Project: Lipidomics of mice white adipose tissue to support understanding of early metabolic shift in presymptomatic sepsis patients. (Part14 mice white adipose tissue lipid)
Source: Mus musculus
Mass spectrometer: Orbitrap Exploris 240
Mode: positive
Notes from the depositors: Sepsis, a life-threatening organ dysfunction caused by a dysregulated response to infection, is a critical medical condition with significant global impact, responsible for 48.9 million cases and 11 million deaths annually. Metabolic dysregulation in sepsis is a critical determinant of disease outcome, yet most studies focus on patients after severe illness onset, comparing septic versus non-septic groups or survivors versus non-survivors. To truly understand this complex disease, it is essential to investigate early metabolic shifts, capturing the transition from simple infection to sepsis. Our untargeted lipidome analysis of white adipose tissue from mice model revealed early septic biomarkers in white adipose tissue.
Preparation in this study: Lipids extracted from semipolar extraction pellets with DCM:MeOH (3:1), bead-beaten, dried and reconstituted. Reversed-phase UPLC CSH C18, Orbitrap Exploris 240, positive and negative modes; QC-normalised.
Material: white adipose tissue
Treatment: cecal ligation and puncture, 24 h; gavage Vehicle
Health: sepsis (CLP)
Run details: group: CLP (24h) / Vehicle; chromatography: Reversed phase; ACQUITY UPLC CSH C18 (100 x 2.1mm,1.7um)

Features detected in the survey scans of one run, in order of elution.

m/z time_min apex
833.642 15.66 8.0e5
840.743 15.66 8.0e5
777.637 15.67 1.9e6
814.727 15.67 1.5e6
793.613 15.67 7.8e5
880.718 15.68 6.1e6
786.697 15.68 3.2e6
936.780 15.68 2.7e6
885.673 15.68 1.8e6
922.765 15.68 1.3e6
908.749 15.68 1.2e6
828.744 15.68 1.2e6
842.761 15.68 8.0e5
791.653 15.69 1.6e6
792.744 15.71 6.6e6
778.729 15.71 2.8e6
798.698 15.71 1.7e6
803.653 15.71 9.7e5
741.637 15.72 6.9e6
952.775 15.72 4.9e6
764.712 15.72 2.5e6
952.274 15.72 2.4e6
757.611 15.72 2.4e6
701.605 15.73 7.6e5
762.697 15.74 3.3e6
767.653 15.75 2.3e6
818.761 15.75 2.1e6
824.714 15.75 1.3e6
783.626 15.75 1.0e6
829.668 15.77 9.2e5
779.653 15.78 9.1e5
748.681 15.80 1.3e6
774.697 15.80 1.3e6
753.637 15.80 1.0e6
1421.022 15.84 1.7e6
989.283 15.86 2.1e6
850.729 15.86 1.6e6
1447.037 15.86 1.5e6
855.684 15.86 9.9e5
896.769 15.88 1.8e6
755.653 15.88 1.0e6
1473.053 15.88 9.1e5
901.726 15.88 7.9e5
742.675 15.90 2.5e6
750.697 15.90 1.4e6
683.601 15.90 1.3e6
721.552 15.90 1.1e6
806.760 15.90 8.9e5
776.711 15.90 7.0e5
756.690 15.91 6.5e6
705.583 15.91 5.2e6
728.659 15.91 2.6e6
838.731 15.92 1.1e6
843.684 15.92 7.6e5
806.722 15.94 2.7e6
832.736 15.94 1.6e6
862.786 15.94 1.6e6
811.679 15.94 1.4e6
888.802 15.94 8.3e5
848.771 15.94 7.3e5
762.697 15.97 1.5e6
767.652 15.97 1.2e6
809.642 15.97 1.1e6
844.776 15.97 9.0e5
788.713 15.98 2.9e6
793.668 15.98 2.1e6
830.760 15.98 7.0e5
1026.793 16.00 3.6e6
1026.293 16.00 1.7e6
831.684 16.04 8.5e5
826.730 16.05 1.0e6
768.707 16.06 7.2e5
764.713 16.07 1.7e6
1423.037 16.07 1.6e6
820.776 16.07 1.5e6
769.669 16.07 1.4e6
790.728 16.09 7.0e5
1063.803 16.12 2.8e6
1063.303 16.12 1.3e6
872.769 16.14 1.5e6
898.785 16.15 2.3e6
903.741 16.15 1.2e6
919.715 16.15 7.9e5
877.726 16.15 7.5e5
928.832 16.15 7.5e5
954.849 16.16 1.1e6
1100.312 16.24 9.7e5
856.819 16.34 1.0e6
857.830 16.35 6.1e6
828.792 16.35 3.5e6
1137.822 16.35 1.6e6
833.747 16.35 1.2e6
855.814 16.35 8.0e5
1137.322 16.35 7.0e5
884.855 16.37 1.5e6
870.833 16.37 9.1e5
796.739 16.38 1.2e6
874.786 16.42 1.6e6
900.801 16.42 1.5e6
930.848 16.42 8.4e5
879.741 16.42 7.6e5
905.757 16.43 8.5e5
956.864 16.43 7.2e5
1211.841 16.55 8.9e5
824.770 16.68 1.6e6
880.833 16.68 9.9e5
876.801 16.68 9.4e5
829.725 16.68 8.8e5
850.786 16.68 8.0e5
902.817 16.69 8.8e5
1338.277 16.85 5.0e6
675.678 16.85 3.9e6
1026.995 16.85 7.8e5
1354.251 16.85 7.4e5
1332.316 16.86 1.5e6
680.634 16.86 1.1e6
852.802 16.95 9.4e5
880.833 17.21 7.1e5
228.105 19.71 7.6e5
388.394 21.00 3.2e6
360.363 21.00 1.7e6
295.957 21.01 7.0e5
226.952 21.02 1.3e6
497.480 21.03 7.3e5
288.922 21.04 7.8e5
760.585 21.33 2.3e6
758.570 21.33 8.2e5
